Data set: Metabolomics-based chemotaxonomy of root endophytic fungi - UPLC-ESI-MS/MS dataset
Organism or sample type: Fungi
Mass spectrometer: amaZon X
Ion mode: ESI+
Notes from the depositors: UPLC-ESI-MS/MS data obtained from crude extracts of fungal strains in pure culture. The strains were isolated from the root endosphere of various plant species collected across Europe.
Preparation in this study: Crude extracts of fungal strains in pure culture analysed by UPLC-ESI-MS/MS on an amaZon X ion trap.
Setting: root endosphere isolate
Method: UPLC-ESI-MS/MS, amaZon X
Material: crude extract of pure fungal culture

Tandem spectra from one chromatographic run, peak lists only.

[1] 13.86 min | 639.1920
(220.9865,6)
(256.9877,5)
(270.7698,6)
(279.0468,5)
(283.0559,30)
(283.2276,12)
(284.1885,15)
(284.9536,5)
(294.9594,5)
(311.1485,77)
(311.9669,6)
(312.2849,5)
(377.1229,19)
(405.0530,5)
(410.1065,5)
(427.3496,7)
(449.1016,10)
(450.2005,6)
(499.0843,5)
(515.1156,5)
(521.1285,6)
(524.9914,5)
(553.3705,14)
(555.2897,6)
(555.9508,4)
(569.2306,5)
(576.3062,5)
(579.4399,100)
(580.4950,40)
(581.5247,8)
(593.3033,13)
(603.4045,6)
(605.1433,4)
(619.4536,5)
(620.2719,6)
(622.3719,7)

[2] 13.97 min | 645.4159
(248.9596,6)
(262.1199,6)
(299.1053,9)
(300.1078,5)
(303.0377,21)
(336.9637,6)
(343.1094,6)
(383.9499,5)
(411.1845,6)
(419.9283,7)
(425.1044,7)
(429.1744,27)
(430.1678,30)
(431.1418,6)
(443.1154,24)
(444.0826,22)
(463.1589,62)
(464.1967,11)
(471.0841,6)
(505.1996,5)
(517.2205,7)
(519.1462,30)
(555.2534,15)
(559.1702,6)
(562.4010,5)
(564.1923,7)
(569.1470,6)
(575.1277,5)
(579.3556,92)
(580.4091,33)
(581.3297,7)
(597.4034,7)
(625.1296,12)
(626.4084,27)
(627.2993,15)
(643.4030,100)

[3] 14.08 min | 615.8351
(317.0012,5)
(329.0707,4)
(399.0186,5)
(439.0940,4)
(488.0717,4)
(513.1692,5)
(527.3380,5)
(555.3121,4)
(557.3589,100)
(558.3191,29)
(559.3364,8)
(571.2722,8)
(597.3316,6)
(597.7580,4)
(613.3290,10)

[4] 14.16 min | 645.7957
(231.9281,12)
(353.1799,14)
(408.1389,14)
(430.1545,13)
(478.3147,10)
(489.1999,28)
(502.1158,11)
(517.0843,10)
(530.9907,17)
(531.3648,16)
(559.2837,12)
(560.2103,13)
(563.1469,14)
(567.3342,10)
(571.1785,19)
(572.3966,11)
(573.4591,16)
(574.3729,12)
(575.1915,15)
(577.2510,12)
(579.4546,17)
(581.2849,15)
(597.4497,19)
(598.3970,12)
(601.3811,17)
(605.3037,17)
(621.7096,12)
(624.0845,10)
(625.3820,100)
(626.3784,97)
(627.4642,33)
(628.3311,13)
(639.5530,14)
(640.4280,11)
(642.3031,23)
(643.3955,20)

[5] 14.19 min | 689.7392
(194.9909,19)
(320.0545,25)
(323.0372,23)
(324.9946,18)
(375.1118,19)
(377.1270,21)
(427.0058,30)
(451.2107,27)
(456.0307,26)
(473.1635,23)
(515.2778,44)
(517.3808,19)
(542.3345,21)
(549.9600,32)
(551.0249,19)
(559.2930,37)
(569.2819,36)
(571.3261,27)
(575.3368,23)
(576.2194,21)
(603.2717,21)
(605.2245,39)
(606.0536,23)
(611.3998,19)
(612.3082,22)
(615.4142,35)
(616.3383,22)
(619.3657,18)
(641.3676,30)
(651.3530,43)
(652.3136,70)
(669.4381,46)
(670.2227,21)
(670.5837,23)
(671.3181,35)
(687.4300,100)

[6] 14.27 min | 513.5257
(197.0202,10)
(198.1771,7)
(228.7406,21)
(256.1136,15)
(257.8915,5)
(283.0489,5)
(305.0845,57)
(326.9275,21)
(367.2715,21)
(377.0527,37)
(429.2090,7)
(444.1464,15)
(495.0544,43)
(511.2856,100)

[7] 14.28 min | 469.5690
(176.9592,8)
(215.0251,7)
(270.0513,100)
(298.9902,5)
(324.2717,12)
(328.2093,18)
(352.9907,6)
(381.0222,50)
(450.2743,9)
(450.9639,6)
(452.1853,12)

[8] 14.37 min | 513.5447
(171.0218,27)
(228.7736,49)
(233.0218,33)
(234.0526,37)
(256.0216,53)
(265.9904,87)
(282.8397,75)
(284.1083,63)
(285.0532,89)
(288.7408,26)
(326.9232,100)
(339.8657,35)
(348.1153,50)
(368.7725,58)
(381.1467,52)
(398.0220,93)
(399.0708,97)
(400.9901,29)
(405.0549,71)
(406.9599,95)
(412.2719,35)
(415.0850,43)
(428.3655,49)
(429.1112,74)
(443.1514,82)
(443.9906,61)
(456.0241,37)
(457.1781,32)
(475.2715,30)
(482.0948,60)
(493.3126,69)
(494.8068,61)
(496.0222,82)
(498.8318,50)
(511.1815,80)
(511.4647,28)

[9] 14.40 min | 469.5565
(142.8643,15)
(143.8968,61)
(169.8969,28)
(184.9592,100)
(188.8955,13)
(190.8967,55)
(226.9899,22)
(229.9903,34)
(240.0276,35)
(245.8013,18)
(255.8967,21)
(260.9908,30)
(270.1688,87)
(271.0845,34)
(273.9354,41)
(278.9600,54)
(283.3345,54)
(312.3122,52)
(313.0266,14)
(334.0220,45)
(379.0465,25)
(388.7716,49)
(389.2111,26)
(390.8973,21)
(397.1490,15)
(399.9905,21)
(400.2452,20)
(404.9029,25)
(405.1847,20)
(429.0229,33)
(439.0529,29)
(449.2936,97)
(450.9915,35)
(451.2222,28)
(452.0229,73)
(463.8344,22)

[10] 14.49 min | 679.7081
(312.0015,5)
(323.0817,90)
(324.1326,13)
(379.1183,100)
(380.1631,25)
(413.9582,4)
(431.0854,5)
(597.1658,4)
(641.4199,17)
(642.4741,7)
(646.2825,11)
(647.3549,9)
(662.3629,5)

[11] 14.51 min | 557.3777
(160.0220,25)
(216.9592,17)
(243.9280,15)
(248.9951,36)
(278.8380,30)
(300.1156,19)
(302.8065,29)
(302.9816,19)
(327.1499,15)
(329.0463,58)
(368.9910,23)
(371.1020,78)
(418.1233,18)
(418.4871,20)
(421.1154,16)
(421.3076,17)
(429.1799,22)
(447.0845,23)
(455.1547,15)
(468.9923,15)
(470.1784,15)
(471.1773,23)
(473.8361,34)
(481.2037,19)
(486.8656,26)
(487.0936,56)
(488.1487,100)
(489.1929,37)
(490.0235,22)
(496.8639,15)
(510.0225,26)
(510.2449,22)
(520.4392,16)
(525.3625,22)
(528.2615,18)
(540.4445,25)

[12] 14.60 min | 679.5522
(184.9592,19)
(203.8030,16)
(260.8658,17)
(279.8892,18)
(284.0385,25)
(296.9633,22)
(297.9832,47)
(311.9024,43)
(323.0310,33)
(327.8970,27)
(377.1063,21)
(378.8361,18)
(379.1682,100)
(431.0415,33)
(431.9951,22)
(503.2406,23)
(534.3035,19)
(543.1696,55)
(545.2094,23)
(562.2729,24)
(578.4669,21)
(579.1399,23)
(592.1984,48)
(595.4080,41)
(597.2798,18)
(619.3865,33)
(633.3531,44)
(634.4282,21)
(635.0726,23)
(636.5540,20)
(638.6780,24)
(646.4950,17)
(647.3616,70)
(659.4206,65)
(660.6628,28)
(677.3954,76)

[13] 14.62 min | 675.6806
(284.9784,6)
(285.9800,6)
(301.8981,6)
(323.0463,9)
(350.0467,6)
(376.0542,8)
(388.9963,71)
(389.9245,16)
(391.0435,16)
(392.1410,5)
(395.0788,6)
(418.0282,5)
(418.9850,65)
(420.0024,22)
(421.0663,10)
(489.1192,5)
(513.3218,6)
(516.2174,6)
(541.2883,100)
(542.2351,43)
(542.3669,5)
(561.2856,6)
(563.1962,7)
(591.2198,19)
(593.2516,9)
(606.5289,6)
(607.5388,6)
(645.3624,15)
(647.2620,6)
(655.4441,14)
(657.4483,34)
(658.4146,22)
(669.4109,10)
(670.4807,5)
(671.3730,7)
(673.4038,8)

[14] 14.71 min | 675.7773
(213.9672,17)
(251.9910,33)
(320.0558,37)
(321.1706,20)
(335.8861,24)
(350.0602,18)
(388.9532,49)
(390.0266,42)
(392.9285,23)
(395.0643,28)
(418.9277,53)
(419.9943,78)
(435.0219,21)
(451.0233,22)
(452.4596,19)
(531.1990,32)
(541.2318,100)
(542.2632,40)
(543.3595,32)
(563.1872,23)
(563.3403,17)
(571.3572,18)
(587.2406,20)
(613.2843,26)
(618.2407,25)
(629.4355,21)
(632.4205,20)
(638.4302,17)
(640.3826,19)
(645.4489,21)
(656.3948,23)
(657.3226,40)
(658.3367,22)
(666.5219,21)
(673.3816,65)
(673.5303,17)

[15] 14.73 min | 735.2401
(232.7744,15)
(235.9591,18)
(306.0246,16)
(340.9907,23)
(385.0645,18)
(399.9987,19)
(433.9932,16)
(435.1435,18)
(445.0221,17)
(450.0027,18)
(450.9937,19)
(474.1468,15)
(501.2447,22)
(502.1843,22)
(503.1976,27)
(519.2982,24)
(519.9679,43)
(520.2274,25)
(546.3032,17)
(577.4596,17)
(586.3835,18)
(591.0254,19)
(646.3214,18)
(653.9401,27)
(654.3757,63)
(675.3519,20)
(689.2087,17)
(697.3658,29)
(703.5851,27)
(711.4633,25)
(715.3727,43)
(716.0852,17)
(717.6483,18)
(732.4651,100)
(732.6674,49)
(733.5473,85)

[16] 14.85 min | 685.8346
(220.1469,23)
(298.8032,45)
(343.0337,74)
(426.9279,26)
(449.1173,30)
(449.3352,36)
(450.2143,35)
(470.2758,45)
(488.1787,24)
(509.3031,28)
(514.2094,35)
(515.1921,80)
(516.1472,35)
(516.4348,26)
(525.2872,24)
(557.2750,42)
(571.2745,24)
(580.3958,36)
(603.7045,24)
(614.2508,26)
(617.4503,28)
(618.3967,35)
(621.1779,26)
(626.1906,66)
(638.6470,23)
(649.3046,32)
(653.3506,26)
(664.3588,55)
(665.3417,40)
(665.7501,61)
(666.4273,100)
(667.5107,67)
(668.5399,31)
(680.4940,36)
(683.1921,25)
(683.4515,25)

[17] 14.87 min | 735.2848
(533.1956,6)
(653.4113,100)
(653.6064,17)
(654.3134,45)
(655.3722,5)

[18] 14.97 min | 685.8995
(302.9901,33)
(308.0824,25)
(320.2089,30)
(335.0230,73)
(360.9591,36)
(380.1780,72)
(383.1150,32)
(415.1162,41)
(430.9909,44)
(450.2091,68)
(457.2720,54)
(465.1848,97)
(481.4902,34)
(483.2084,24)
(513.2484,30)
(529.1935,46)
(531.2120,49)
(566.2407,42)
(569.3661,29)
(571.3658,50)
(585.3044,33)
(597.3347,54)
(613.2411,44)
(625.4280,52)
(626.3077,100)
(639.0848,99)
(639.4374,30)
(640.2722,70)
(643.6152,54)
(646.2408,45)
(650.4191,42)
(652.3036,34)
(665.3030,54)
(666.2632,18)
(683.3345,58)
(683.6005,85)

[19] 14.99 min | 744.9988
(607.2972,16)
(608.2629,5)
(663.3929,100)
(664.3885,35)
(665.3480,13)

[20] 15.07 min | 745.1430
(551.1881,4)
(607.2820,17)
(608.3135,4)
(663.4072,100)
(664.3795,52)
(665.3642,14)

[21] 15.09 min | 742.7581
(607.3322,35)
(608.2583,10)
(663.3901,100)
(663.7561,4)
(664.4163,27)

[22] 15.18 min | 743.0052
(607.2716,23)
(608.2863,13)
(662.9202,4)
(663.4224,100)
(664.4185,40)

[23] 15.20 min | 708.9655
(607.3196,37)
(608.3552,18)
(639.4934,5)
(641.5662,4)
(663.4268,100)
(664.3671,39)

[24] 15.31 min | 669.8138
(199.9905,43)
(225.0214,17)
(227.0839,16)
(275.9281,26)
(308.9001,19)
(311.1077,24)
(351.0545,34)
(390.9810,16)
(393.0222,20)
(407.9586,16)
(412.2095,15)
(435.1130,44)
(469.1044,100)
(470.1334,34)
(481.1468,17)
(499.4279,14)
(531.9904,30)
(549.2743,15)
(551.2717,18)
(562.2714,20)
(587.4636,18)
(599.2719,22)
(600.5133,30)
(601.3025,16)
(602.4238,22)
(607.3849,26)
(609.4904,17)
(611.3654,31)
(623.4909,20)
(623.8384,23)
(650.9222,20)
(651.1444,60)
(651.4184,64)
(652.0405,62)
(667.4228,15)
(667.7462,15)

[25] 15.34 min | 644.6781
(382.0534,4)
(410.1437,12)
(466.1215,6)
(471.1160,5)
(480.0551,5)
(568.4282,5)
(574.2405,5)
(596.4221,8)
(625.3235,4)
(626.3900,100)
(627.3566,46)
(642.3825,5)

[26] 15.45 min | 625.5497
(224.0843,8)
(238.9286,6)
(240.0217,6)
(277.0337,17)
(277.8862,8)
(282.0530,7)
(311.0219,10)
(328.8343,12)
(368.1887,7)
(369.9905,6)
(375.0380,11)
(378.0188,11)
(390.8467,8)
(407.1159,6)
(427.0529,7)
(463.1656,8)
(506.0537,8)
(509.2545,9)
(513.0867,27)
(519.3762,67)
(520.3148,19)
(521.3389,10)
(523.5846,11)
(529.2744,11)
(544.4595,6)
(546.8519,6)
(547.3235,100)
(548.4180,25)
(577.3363,5)
(579.2686,12)
(579.8691,9)
(587.4001,11)
(598.5183,7)
(606.4592,5)
(607.3757,27)
(623.4559,55)

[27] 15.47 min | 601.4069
(303.1154,5)
(345.2094,4)
(345.6794,6)
(349.0252,100)
(349.9838,10)
(404.2097,4)
(414.9873,7)
(459.1462,22)
(471.1589,6)
(519.9711,4)
(535.3369,5)
(541.2346,5)
(542.6195,5)
(543.2482,5)
(545.3708,8)
(599.4003,77)

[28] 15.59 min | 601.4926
(272.8966,13)
(276.8036,20)
(281.0221,14)
(307.9906,13)
(320.9592,13)
(321.8972,15)
(322.8486,28)
(329.9593,16)
(331.9592,21)
(344.9594,19)
(348.9168,55)
(370.9902,15)
(383.9903,18)
(415.0363,55)
(422.1470,38)
(444.0535,20)
(472.4923,17)
(475.0846,22)
(483.1771,26)
(483.6787,19)
(489.1467,14)
(507.3658,14)
(515.2271,19)
(531.3337,28)
(532.2634,27)
(537.2437,14)
(541.1274,28)
(549.2478,31)
(550.1168,14)
(556.4591,14)
(563.4603,18)
(568.4102,14)
(581.4445,16)
(583.3665,51)
(584.3820,19)
(599.3041,100)

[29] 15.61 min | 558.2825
(209.9280,4)
(218.0969,13)
(218.9052,4)
(234.0947,8)
(258.0665,11)
(258.9678,8)
(259.9034,7)
(275.1157,5)
(288.0070,7)
(289.0299,6)
(305.9914,7)
(306.9863,4)
(371.0514,8)
(404.8352,5)
(424.1156,5)
(439.1694,9)
(477.0959,5)
(479.2304,8)
(519.3071,4)
(539.1936,4)
(540.3723,100)
(541.3142,35)
(541.6628,9)

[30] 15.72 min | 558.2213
(217.8028,8)
(218.0903,13)
(219.1663,7)
(234.0973,28)
(236.8663,8)
(246.1157,8)
(255.0530,7)
(257.9964,24)
(258.1948,8)
(283.9296,15)
(284.2472,9)
(301.0543,10)
(306.1063,19)
(307.0878,17)
(371.0220,27)
(409.2720,10)
(438.9288,7)
(446.7718,8)
(459.2721,7)
(463.3344,7)
(474.1295,11)
(488.2097,11)
(490.8653,10)
(495.9981,7)
(502.7363,8)
(512.6815,9)
(513.0267,8)
(517.2092,10)
(526.3671,10)
(528.2985,11)
(530.3378,7)
(538.3660,7)
(540.3496,100)
(541.3705,27)
(546.7743,7)
(556.4086,9)

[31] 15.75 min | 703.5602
(231.9592,8)
(244.9597,9)
(266.9904,7)
(309.0530,5)
(321.0749,7)
(324.0657,12)
(327.0530,8)
(379.1472,6)
(381.8977,13)
(419.0077,8)
(420.0117,7)
(430.9596,6)
(450.1492,27)
(451.1430,7)
(452.0530,14)
(455.0528,6)
(468.1868,22)
(529.3344,6)
(564.0533,10)
(569.3475,9)
(589.3887,10)
(591.1333,16)
(621.2236,22)
(629.2717,13)
(634.3662,8)
(637.2416,9)
(650.4598,7)
(657.3914,9)
(658.6157,6)
(668.3034,10)
(684.4424,100)
(685.3585,55)
(686.3698,11)
(701.3079,14)
(701.4847,8)
(701.6727,10)

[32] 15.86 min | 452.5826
(170.0650,4)
(172.1183,5)
(174.0015,7)
(184.1656,7)
(202.8980,5)
(271.9929,4)
(310.1831,13)
(311.1750,7)
(312.2024,100)
(313.2013,38)
(405.0815,4)
(435.2988,9)

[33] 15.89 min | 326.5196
(184.2650,15)
(186.1103,100)
(186.5293,13)
(241.1138,6)
(293.0209,5)

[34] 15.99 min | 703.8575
(242.8038,5)
(262.9842,9)
(284.8603,10)
(363.9537,9)
(390.9904,5)
(418.9820,65)
(419.8228,6)
(420.0095,5)
(450.1462,7)
(503.1465,5)
(565.0532,5)
(569.3065,100)
(570.2344,12)
(619.2891,13)
(658.3663,6)
(684.3614,21)
(685.4152,14)
(701.4057,5)
(701.6522,5)

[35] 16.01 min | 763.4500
(680.8060,8)
(681.3892,100)
(682.0414,8)
(682.4314,47)
(683.2987,12)

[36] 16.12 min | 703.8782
(262.9628,20)
(311.1466,21)
(348.9788,26)
(364.0518,22)
(383.1444,22)
(414.1154,19)
(418.9663,51)
(421.9906,25)
(435.2092,46)
(450.1397,26)
(468.1623,42)
(473.3033,20)
(501.2408,31)
(503.1151,19)
(504.1257,35)
(521.6786,18)
(528.0531,23)
(538.3967,26)
(547.4111,29)
(559.0853,24)
(569.2604,23)
(569.4847,23)
(570.2818,28)
(590.8657,39)
(620.1709,18)
(622.2099,18)
(643.4667,36)
(645.3655,36)
(656.4589,22)
(666.3970,38)
(683.2906,57)
(684.5005,56)
(685.4666,79)
(686.0232,46)
(686.5110,47)
(701.4731,100)

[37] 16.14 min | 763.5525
(226.0842,5)
(255.0532,5)
(283.0532,5)
(296.1155,7)
(313.0846,9)
(330.9442,12)
(376.1185,9)
(392.9592,6)
(399.8661,10)
(414.3982,6)
(438.6783,9)
(467.1157,4)
(479.0531,14)
(483.6501,7)
(484.2721,5)
(507.2405,6)
(535.3342,11)
(569.2426,8)
(615.8660,5)
(621.1811,11)
(664.6008,10)
(674.4596,5)
(681.3044,9)
(681.7265,9)
(681.9803,6)
(682.4360,100)
(683.3495,20)
(692.4279,7)
(696.4281,5)
(707.2723,8)
(714.5847,7)
(715.5225,5)
(731.2098,7)
(743.5283,15)
(761.5396,6)

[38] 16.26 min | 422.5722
(134.0329,12)
(148.0124,14)
(322.1562,7)
(336.1124,100)
(337.0656,30)
(338.0744,5)
(350.0999,9)
(351.1190,5)

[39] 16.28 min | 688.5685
(272.0531,42)
(283.0707,47)
(309.2462,24)
(314.9278,29)
(350.9279,53)
(372.1790,25)
(373.1478,53)
(400.0555,36)
(407.1693,45)
(419.1473,42)
(431.1217,46)
(433.1474,50)
(437.0230,29)
(437.9932,25)
(439.1228,41)
(447.1149,35)
(466.2337,90)
(515.0536,43)
(536.1788,24)
(554.1469,31)
(575.5530,39)
(600.3033,25)
(601.0897,33)
(603.4281,39)
(605.1501,35)
(605.5266,27)
(606.2427,38)
(607.3659,100)
(613.2416,47)
(619.4639,70)
(620.5552,28)
(652.6014,50)
(654.5542,25)
(659.2409,41)
(672.2719,55)
(679.3967,30)

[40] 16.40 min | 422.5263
(133.9638,5)
(148.0276,9)
(296.1089,4)
(322.0766,12)
(336.1327,100)
(337.0768,34)
(350.1122,13)
(351.1008,7)
(364.0701,5)
